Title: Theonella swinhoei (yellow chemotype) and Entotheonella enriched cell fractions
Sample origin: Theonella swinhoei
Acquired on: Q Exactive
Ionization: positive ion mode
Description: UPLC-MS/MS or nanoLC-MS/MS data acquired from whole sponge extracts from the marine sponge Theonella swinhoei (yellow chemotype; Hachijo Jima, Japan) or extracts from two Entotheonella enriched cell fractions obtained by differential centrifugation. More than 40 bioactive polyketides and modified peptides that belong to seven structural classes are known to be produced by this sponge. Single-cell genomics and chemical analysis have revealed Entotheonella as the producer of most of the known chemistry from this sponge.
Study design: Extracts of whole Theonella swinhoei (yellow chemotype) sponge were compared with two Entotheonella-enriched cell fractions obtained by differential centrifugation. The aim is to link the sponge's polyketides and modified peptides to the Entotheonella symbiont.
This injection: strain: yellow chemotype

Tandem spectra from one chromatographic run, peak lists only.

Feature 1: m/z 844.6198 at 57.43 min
<peaks>
    [175.133,100]
    [177.112,15]
    [177.164,24]
    [184.073,32]
    [189.164,15]
    [191.143,13]
    [223.063,23]
    [225.043,53]
    [227.022,11]
    [227.200,15]
    [233.174,57]
    [239.093,16]
    [259.242,19]
    [282.279,15]
    [283.263,53]
    [284.266,11]
    [285.009,22]
    [299.061,53]
    [300.061,13]
    [307.263,70]
    [308.266,15]
    [309.278,13]
    [355.069,26]
    [359.028,33]
    [361.274,15]
    [389.252,15]
    [418.994,11]
    [447.291,17]
    [505.335,17]
    [563.377,15]
    [621.418,19]
    [679.461,21]
    [680.465,12]
    [737.502,20]
    [738.507,12]
    [795.544,16]
</peaks>

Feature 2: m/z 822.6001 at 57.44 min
<peaks>
    [115.076,100]
    [116.079,7]
    [117.091,97]
    [119.086,24]
    [121.101,10]
    [123.117,11]
    [133.086,30]
    [135.081,10]
    [135.117,9]
    [149.023,50]
    [157.122,30]
    [167.056,9]
    [173.060,8]
    [175.133,52]
    [177.164,20]
    [184.073,44]
    [189.164,9]
    [222.089,33]
    [225.043,19]
    [227.201,60]
    [233.174,16]
    [255.232,22]
    [259.242,10]
    [282.278,7]
    [283.261,9]
    [285.009,10]
    [299.062,24]
    [300.062,9]
    [301.059,8]
    [307.263,23]
    [309.278,7]
    [321.170,8]
    [355.071,10]
    [359.028,12]
    [413.266,9]
    [687.493,10]
</peaks>

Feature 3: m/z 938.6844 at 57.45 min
<peaks>
    [133.086,73]
    [135.117,20]
    [149.023,51]
    [149.045,16]
    [167.056,40]
    [173.059,21]
    [175.133,33]
    [177.113,17]
    [177.164,27]
    [184.073,19]
    [223.063,29]
    [225.043,89]
    [226.043,21]
    [227.201,26]
    [239.095,33]
    [255.233,16]
    [278.284,28]
    [283.263,82]
    [284.267,61]
    [285.009,40]
    [285.269,20]
    [296.295,52]
    [299.062,100]
    [300.063,26]
    [301.059,21]
    [307.263,56]
    [309.279,60]
    [310.282,47]
    [311.288,24]
    [314.305,41]
    [344.976,17]
    [355.070,38]
    [359.029,47]
    [360.028,18]
    [676.611,19]
    [678.640,31]
</peaks>

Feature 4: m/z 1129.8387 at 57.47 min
<peaks>
    [167.056,33]
    [173.060,14]
    [177.164,31]
    [184.073,70]
    [189.164,18]
    [212.103,34]
    [223.063,13]
    [225.043,78]
    [226.043,14]
    [227.022,16]
    [239.094,36]
    [243.109,13]
    [258.108,27]
    [259.092,18]
    [259.242,29]
    [278.284,14]
    [282.278,18]
    [285.009,51]
    [297.258,48]
    [299.062,100]
    [300.061,22]
    [307.263,14]
    [316.165,15]
    [340.162,25]
    [344.975,17]
    [355.070,43]
    [359.028,70]
    [360.028,18]
    [361.273,30]
    [363.289,34]
    [418.995,21]
    [487.215,22]
    [495.267,16]
    [687.496,73]
    [688.500,35]
    [689.510,35]
</peaks>

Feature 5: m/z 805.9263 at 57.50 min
<peaks>
    [171.005,4]
    [175.133,18]
    [177.164,5]
    [184.073,69]
    [185.077,4]
    [189.016,6]
    [223.064,17]
    [224.064,7]
    [225.042,11]
    [225.062,6]
    [226.043,4]
    [227.040,4]
    [227.200,14]
    [233.174,8]
    [255.232,5]
    [259.242,3]
    [299.061,12]
    [300.062,6]
    [301.060,6]
    [301.141,32]
    [302.144,11]
    [307.263,7]
    [355.069,3]
    [359.028,5]
    [361.026,3]
    [413.266,100]
    [414.269,63]
    [415.272,12]
    [687.496,8]
    [688.499,5]
    [689.511,6]
</peaks>

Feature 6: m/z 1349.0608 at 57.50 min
<peaks>
    [95.086,8]
    [103.039,5]
    [107.086,4]
    [109.101,8]
    [113.060,4]
    [121.101,5]
    [123.117,5]
    [125.133,15]
    [133.101,5]
    [135.117,44]
    [136.120,5]
    [149.132,8]
    [163.148,8]
    [177.164,77]
    [178.167,11]
    [179.180,4]
    [184.073,6]
    [189.164,34]
    [190.167,5]
    [191.180,4]
    [203.180,3]
    [259.242,100]
    [260.245,20]
    [261.257,6]
    [269.226,8]
    [361.273,64]
    [362.277,17]
    [363.288,19]
    [364.292,3]
    [495.267,6]
    [496.270,4]
    [551.328,4]
    [647.503,8]
    [648.506,4]
</peaks>

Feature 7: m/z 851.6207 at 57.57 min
<peaks>
    [119.086,31]
    [133.086,22]
    [135.117,8]
    [149.023,100]
    [150.027,9]
    [157.122,19]
    [167.034,15]
    [167.055,11]
    [175.133,38]
    [177.164,15]
    [184.074,27]
    [189.164,8]
    [225.043,20]
    [227.201,15]
    [233.174,13]
    [236.105,12]
    [238.084,9]
    [255.232,10]
    [259.242,15]
    [285.009,26]
    [286.010,9]
    [287.007,8]
    [299.062,29]
    [300.062,10]
    [301.059,9]
    [307.263,15]
    [355.070,21]
    [356.070,11]
    [357.068,10]
    [359.028,23]
    [360.029,12]
    [361.027,12]
    [361.274,8]
    [363.289,10]
    [413.266,11]
    [687.496,15]
</peaks>

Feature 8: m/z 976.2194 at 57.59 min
<peaks>
    [135.117,6]
    [149.023,100]
    [149.044,3]
    [150.027,8]
    [167.034,14]
    [167.055,6]
    [173.060,3]
    [175.133,5]
    [177.164,9]
    [184.073,4]
    [189.164,4]
    [225.043,16]
    [239.094,6]
    [259.242,8]
    [283.262,7]
    [285.009,7]
    [299.062,17]
    [300.062,4]
    [301.059,3]
    [307.263,8]
    [309.279,5]
    [312.325,4]
    [313.273,10]
    [327.078,6]
    [355.070,7]
    [359.028,9]
    [361.273,5]
    [363.290,3]
    [418.993,3]
    [453.218,6]
    [551.504,9]
    [579.359,4]
    [585.530,4]
</peaks>

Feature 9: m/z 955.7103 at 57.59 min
<peaks>
    [133.086,29]
    [149.023,100]
    [149.043,17]
    [157.122,21]
    [167.034,15]
    [167.055,29]
    [175.133,41]
    [177.040,13]
    [177.164,16]
    [221.117,22]
    [223.063,14]
    [225.043,58]
    [227.200,14]
    [233.175,17]
    [239.095,23]
    [264.268,12]
    [278.284,96]
    [285.009,54]
    [286.009,20]
    [296.295,16]
    [299.061,85]
    [300.062,28]
    [301.059,20]
    [301.141,20]
    [307.263,20]
    [310.274,22]
    [344.975,13]
    [355.070,52]
    [356.070,23]
    [357.069,21]
    [359.028,67]
    [360.028,30]
    [361.026,25]
    [413.266,62]
    [414.270,23]
    [418.995,12]
</peaks>

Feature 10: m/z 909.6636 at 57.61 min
<peaks>
    [133.086,6]
    [149.024,5]
    [149.045,4]
    [167.056,12]
    [175.133,6]
    [223.064,4]
    [225.043,11]
    [227.200,3]
    [239.095,4]
    [255.232,39]
    [256.235,7]
    [268.977,5]
    [283.263,100]
    [284.266,22]
    [285.009,27]
    [286.010,11]
    [287.007,11]
    [296.295,5]
    [299.062,24]
    [300.062,10]
    [301.059,8]
    [303.021,4]
    [307.263,4]
    [311.294,40]
    [312.297,11]
    [314.305,8]
    [355.070,17]
    [356.070,9]
    [357.068,8]
    [359.028,24]
    [360.029,13]
    [361.026,14]
    [362.027,4]
    [519.459,3]
    [650.644,7]
</peaks>

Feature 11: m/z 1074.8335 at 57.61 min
<peaks>
    [89.060,5]
    [91.058,15]
    [113.060,5]
    [135.117,8]
    [149.023,100]
    [150.027,10]
    [167.034,14]
    [167.055,6]
    [177.164,15]
    [189.164,6]
    [225.043,6]
    [259.242,15]
    [260.245,4]
    [285.009,9]
    [299.061,9]
    [355.070,3]
    [359.028,7]
    [361.273,9]
    [363.288,3]
</peaks>

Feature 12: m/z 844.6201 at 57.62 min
<peaks>
    [175.076,12]
    [175.133,100]
    [176.137,10]
    [177.113,17]
    [177.164,30]
    [184.074,33]
    [189.164,18]
    [191.143,14]
    [223.063,20]
    [225.043,53]
    [226.044,10]
    [227.022,10]
    [227.201,14]
    [233.175,58]
    [239.093,20]
    [259.242,25]
    [283.263,25]
    [285.010,23]
    [291.214,12]
    [299.061,66]
    [300.063,18]
    [307.263,72]
    [308.265,15]
    [309.279,12]
    [344.975,10]
    [355.069,33]
    [359.029,33]
    [360.028,12]
    [361.273,17]
    [447.291,12]
    [505.333,12]
    [563.383,11]
    [621.417,10]
    [679.458,10]
    [687.490,13]
    [738.505,11]
</peaks>

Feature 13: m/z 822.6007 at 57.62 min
<peaks>
    [115.076,94]
    [116.079,7]
    [117.091,100]
    [119.086,23]
    [121.101,8]
    [123.117,11]
    [133.086,31]
    [133.101,6]
    [135.081,9]
    [135.117,7]
    [149.023,46]
    [157.122,27]
    [163.148,6]
    [167.056,9]
    [173.060,9]
    [175.133,56]
    [177.164,29]
    [184.073,30]
    [189.164,14]
    [222.089,21]
    [225.043,18]
    [227.200,57]
    [233.175,21]
    [255.232,22]
    [259.242,10]
    [283.262,7]
    [285.009,10]
    [299.061,19]
    [300.062,7]
    [307.263,18]
    [321.169,8]
    [355.069,9]
    [359.029,9]
    [361.271,6]
    [687.497,12]
    [689.512,7]
</peaks>

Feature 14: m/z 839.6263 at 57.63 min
<peaks>
    [117.091,100]
    [118.095,8]
    [121.102,6]
    [123.117,6]
    [130.159,15]
    [133.086,23]
    [149.023,27]
    [157.122,34]
    [159.138,9]
    [173.060,6]
    [175.133,69]
    [176.136,6]
    [177.164,10]
    [184.073,11]
    [189.164,6]
    [222.089,15]
    [225.043,12]
    [227.200,54]
    [233.174,23]
    [238.084,6]
    [285.009,8]
    [299.061,15]
    [300.063,6]
    [307.263,14]
    [355.069,7]
    [359.027,6]
    [361.274,8]
    [447.293,9]
    [621.420,6]
    [679.459,7]
    [687.496,50]
    [688.500,32]
    [689.509,47]
    [690.513,20]
    [691.520,6]
    [737.505,7]
</peaks>

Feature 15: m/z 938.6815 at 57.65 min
<peaks>
    [133.086,62]
    [135.117,16]
    [149.023,56]
    [149.045,22]
    [167.056,44]
    [173.060,23]
    [175.133,26]
    [177.164,27]
    [184.073,16]
    [223.063,37]
    [225.043,100]
    [226.044,24]
    [227.022,20]
    [227.200,21]
    [239.094,36]
    [255.232,16]
    [278.284,25]
    [283.263,37]
    [284.266,17]
    [285.009,53]
    [296.295,39]
    [299.062,100]
    [300.062,30]
    [301.059,27]
    [307.263,47]
    [309.279,23]
    [314.305,32]
    [344.977,18]
    [355.070,47]
    [359.028,70]
    [360.028,23]
    [361.027,16]
    [418.995,16]
    [675.608,17]
    [676.611,33]
    [678.636,19]
</peaks>

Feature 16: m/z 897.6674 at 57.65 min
<peaks>
    [133.086,25]
    [133.101,6]
    [135.117,8]
    [149.023,23]
    [157.122,22]
    [159.138,5]
    [167.056,11]
    [173.059,7]
    [175.133,46]
    [177.164,12]
    [184.073,11]
    [189.164,6]
    [225.043,22]
    [227.200,10]
    [233.175,16]
    [239.095,10]
    [255.232,6]
    [259.242,7]
    [282.278,14]
    [285.009,11]
    [299.062,27]
    [300.062,9]
    [300.289,14]
    [301.061,6]
    [307.263,15]
    [309.279,100]
    [355.070,9]
    [355.319,7]
    [359.028,13]
    [361.027,6]
    [361.273,6]
    [505.442,6]
    [507.454,10]
    [620.600,7]
    [636.630,7]
    [638.609,10]
</peaks>

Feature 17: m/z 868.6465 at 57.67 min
<peaks>
    [121.102,11]
    [123.117,10]
    [130.159,11]
    [133.086,36]
    [133.101,8]
    [135.117,10]
    [149.023,68]
    [149.133,8]
    [157.122,48]
    [159.138,11]
    [167.034,10]
    [167.056,13]
    [173.060,9]
    [175.133,100]
    [176.137,9]
    [177.164,16]
    [184.073,18]
    [189.164,8]
    [225.043,27]
    [227.201,45]
    [233.175,39]
    [239.093,9]
    [255.232,26]
    [259.242,10]
    [285.009,11]
    [291.216,9]
    [299.062,30]
    [300.063,8]
    [307.263,27]
    [313.272,7]
    [355.070,12]
    [359.028,13]
    [479.435,15]
    [679.458,7]
    [737.502,8]
    [850.706,7]
</peaks>

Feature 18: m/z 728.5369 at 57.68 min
<peaks>
    [157.122,37]
    [167.034,12]
    [167.055,14]
    [168.078,48]
    [175.133,100]
    [177.164,21]
    [184.073,11]
    [223.064,40]
    [224.064,18]
    [225.042,38]
    [225.062,11]
    [226.043,14]
    [227.201,15]
    [233.175,52]
    [236.149,53]
    [239.094,20]
    [255.232,23]
    [259.242,19]
    [285.009,15]
    [291.216,12]
    [299.061,33]
    [300.062,14]
    [307.263,14]
    [309.279,17]
    [359.028,15]
    [361.273,15]
    [363.289,13]
    [418.996,14]
    [456.368,19]
    [470.384,25]
    [471.387,13]
    [474.378,36]
    [475.383,19]
    [488.394,69]
    [489.398,36]
    [726.624,68]
</peaks>

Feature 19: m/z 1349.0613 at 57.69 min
<peaks>
    [95.086,8]
    [103.039,5]
    [107.086,3]
    [109.102,8]
    [113.060,5]
    [121.101,4]
    [123.117,5]
    [125.133,15]
    [133.101,4]
    [135.117,43]
    [136.120,4]
    [149.133,9]
    [163.148,8]
    [177.164,78]
    [178.167,9]
    [179.180,3]
    [184.073,7]
    [189.164,30]
    [190.167,5]
    [191.180,3]
    [203.180,3]
    [259.242,100]
    [260.245,19]
    [261.257,6]
    [269.226,7]
    [299.062,3]
    [361.274,62]
    [362.277,16]
    [363.289,26]
    [364.292,4]
    [495.267,6]
    [496.270,3]
    [551.328,3]
    [647.503,8]
    [648.505,4]
    [649.518,4]
</peaks>

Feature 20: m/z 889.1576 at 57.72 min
<peaks>
    [133.086,9]
    [145.101,6]
    [149.024,8]
    [149.045,8]
    [157.122,8]
    [167.056,20]
    [175.133,14]
    [177.164,7]
    [223.064,9]
    [225.043,28]
    [233.175,6]
    [239.095,23]
    [255.232,15]
    [257.226,13]
    [274.253,10]
    [283.263,100]
    [284.267,9]
    [285.009,23]
    [299.062,36]
    [300.063,8]
    [307.263,6]
    [309.279,56]
    [310.282,8]
    [311.294,15]
    [339.290,6]
    [344.976,6]
    [355.070,13]
    [359.028,38]
    [360.029,10]
    [418.995,6]
    [434.399,6]
    [533.218,8]
    [549.250,7]
    [609.270,7]
    [611.251,5]
    [612.573,7]
</peaks>

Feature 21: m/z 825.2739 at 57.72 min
<peaks>
    [173.060,11]
    [175.133,100]
    [176.137,11]
    [177.113,8]
    [177.164,37]
    [184.073,26]
    [189.164,18]
    [191.143,14]
    [210.089,18]
    [222.089,26]
    [223.064,18]
    [225.043,50]
    [226.043,11]
    [227.022,11]
    [227.200,75]
    [228.203,15]
    [233.175,57]
    [234.178,9]
    [239.094,10]
    [255.232,37]
    [259.242,15]
    [283.263,10]
    [285.009,17]
    [291.215,12]
    [299.062,49]
    [300.062,14]
    [301.060,9]
    [307.263,42]
    [308.267,8]
    [309.279,14]
    [321.171,12]
    [355.070,19]
    [359.028,18]
    [361.272,10]
    [437.190,11]
    [689.513,13]
</peaks>

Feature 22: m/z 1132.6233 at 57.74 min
<peaks>
    [167.056,23]
    [167.082,23]
    [177.164,21]
    [184.073,42]
    [195.077,26]
    [212.103,100]
    [225.043,63]
    [239.094,25]
    [241.081,27]
    [243.109,35]
    [247.145,25]
    [258.108,78]
    [259.091,55]
    [276.119,35]
    [278.284,22]
    [285.009,42]
    [299.062,82]
    [299.172,23]
    [300.063,24]
    [316.165,38]
    [323.134,22]
    [334.176,24]
    [340.161,59]
    [355.070,49]
    [355.124,28]
    [359.028,56]
    [363.289,21]
    [370.209,24]
    [390.161,24]
    [415.233,22]
    [425.168,22]
    [429.248,23]
    [453.162,26]
    [470.188,24]
    [487.215,71]
    [500.284,22]
</peaks>

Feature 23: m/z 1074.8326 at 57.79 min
<peaks>
    [89.060,6]
    [91.058,16]
    [113.060,5]
    [125.133,3]
    [135.117,8]
    [149.023,100]
    [150.027,9]
    [167.034,14]
    [167.055,6]
    [177.164,13]
    [189.164,6]
    [225.043,6]
    [259.242,14]
    [260.245,3]
    [285.009,9]
    [299.061,10]
    [300.062,3]
    [359.028,7]
    [361.273,8]
    [363.289,6]
    [555.396,3]
    [685.435,3]
</peaks>

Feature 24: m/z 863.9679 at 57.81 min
<peaks>
    [184.073,16]
    [189.164,11]
    [195.138,9]
    [210.053,19]
    [223.063,22]
    [224.065,8]
    [225.043,35]
    [227.021,8]
    [233.174,22]
    [239.094,12]
    [255.232,8]
    [259.242,30]
    [265.143,9]
    [270.279,17]
    [283.263,14]
    [285.009,16]
    [299.062,44]
    [299.258,13]
    [300.062,15]
    [301.059,9]
    [304.284,8]
    [307.263,30]
    [309.279,8]
    [311.294,47]
    [312.297,11]
    [313.273,100]
    [314.277,21]
    [355.070,20]
    [359.028,22]
    [361.273,19]
    [363.289,16]
    [411.362,10]
    [418.995,10]
    [448.284,16]
    [454.404,42]
    [455.407,17]
</peaks>

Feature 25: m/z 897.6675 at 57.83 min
<peaks>
    [133.086,9]
    [135.117,3]
    [149.023,9]
    [157.122,8]
    [167.056,5]
    [175.133,18]
    [177.164,5]
    [184.074,4]
    [225.043,9]
    [227.200,3]
    [233.175,7]
    [239.095,3]
    [282.279,4]
    [285.009,4]
    [299.062,10]
    [300.062,4]
    [300.290,5]
    [307.263,6]
    [309.279,100]
    [355.070,4]
    [359.028,6]
    [895.684,11]
</peaks>

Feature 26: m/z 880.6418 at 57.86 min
<peaks>
    [123.117,26]
    [133.086,90]
    [135.117,29]
    [149.023,98]
    [157.122,37]
    [167.056,44]
    [173.060,25]
    [175.133,72]
    [177.164,45]
    [184.073,29]
    [189.164,27]
    [223.064,37]
    [225.043,90]
    [226.042,21]
    [227.201,35]
    [233.174,25]
    [239.095,36]
    [259.242,31]
    [264.268,38]
    [266.959,23]
    [283.262,26]
    [285.009,43]
    [295.262,37]
    [299.062,100]
    [300.062,34]
    [301.058,23]
    [307.263,59]
    [326.342,21]
    [354.337,30]
    [355.069,41]
    [359.028,47]
    [418.995,26]
    [491.427,30]
    [620.598,52]
    [621.600,26]
    [622.612,27]
</peaks>

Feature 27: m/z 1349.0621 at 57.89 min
<peaks>
    [95.086,8]
    [103.039,5]
    [107.086,3]
    [109.102,8]
    [113.060,5]
    [121.101,4]
    [123.117,6]
    [125.133,16]
    [133.101,4]
    [135.117,47]
    [136.120,5]
    [137.132,3]
    [149.132,9]
    [151.148,4]
    [163.148,8]
    [165.164,3]
    [177.164,75]
    [178.167,10]
    [184.073,5]
    [189.164,30]
    [190.167,4]
    [203.179,3]
    [205.195,4]
    [259.242,100]
    [260.245,19]
    [261.257,8]
    [269.226,7]
    [361.273,60]
    [362.277,16]
    [363.289,28]
    [364.292,4]
    [495.266,6]
    [647.503,7]
    [648.507,4]
    [649.516,5]
</peaks>

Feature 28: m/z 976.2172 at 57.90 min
<peaks>
    [135.117,10]
    [149.023,100]
    [149.044,6]
    [149.133,5]
    [150.027,8]
    [157.122,5]
    [167.034,12]
    [167.055,8]
    [173.060,6]
    [173.133,4]
    [175.133,10]
    [177.164,16]
    [184.074,6]
    [189.164,7]
    [225.043,25]
    [226.043,4]
    [239.095,10]
    [259.242,14]
    [283.263,6]
    [285.009,8]
    [299.061,27]
    [300.062,6]
    [307.263,12]
    [309.279,7]
    [312.325,7]
    [313.274,8]
    [327.078,7]
    [355.069,10]
    [359.028,13]
    [360.029,5]
    [361.274,12]
    [363.288,8]
    [418.994,4]
    [453.217,7]
    [551.504,7]
    [552.505,4]
</peaks>

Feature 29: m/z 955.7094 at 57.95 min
<peaks>
    [133.086,54]
    [135.117,18]
    [149.023,100]
    [149.045,13]
    [157.122,37]
    [167.055,32]
    [173.060,22]
    [175.133,75]
    [177.164,30]
    [189.164,17]
    [223.063,13]
    [225.043,70]
    [226.043,16]
    [227.201,20]
    [233.175,26]
    [239.095,27]
    [259.242,20]
    [264.269,14]
    [278.284,66]
    [285.009,35]
    [290.283,20]
    [296.295,13]
    [299.062,78]
    [300.062,23]
    [301.058,13]
    [307.263,37]
    [310.274,33]
    [355.070,32]
    [356.070,16]
    [359.028,40]
    [360.029,16]
    [361.272,13]
    [548.539,19]
    [737.499,16]
    [795.549,13]
    [853.588,13]
</peaks>

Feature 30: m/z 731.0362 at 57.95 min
<peaks>
    [223.062,16]
    [225.042,28]
    [227.200,24]
    [233.175,100]
    [234.178,15]
    [239.095,12]
    [251.185,13]
    [255.232,56]
    [256.236,12]
    [257.225,16]
    [259.242,18]
    [285.009,19]
    [291.216,28]
    [299.061,44]
    [300.062,16]
    [301.059,15]
    [307.263,31]
    [309.228,12]
    [309.278,41]
    [333.148,21]
    [340.357,16]
    [344.976,17]
    [349.257,11]
    [355.069,22]
    [359.028,22]
    [361.273,23]
    [363.289,16]
    [367.268,12]
    [389.210,16]
    [393.300,13]
    [418.995,16]
    [577.520,25]
    [589.520,19]
    [591.534,41]
    [592.539,15]
    [712.512,12]
</peaks>
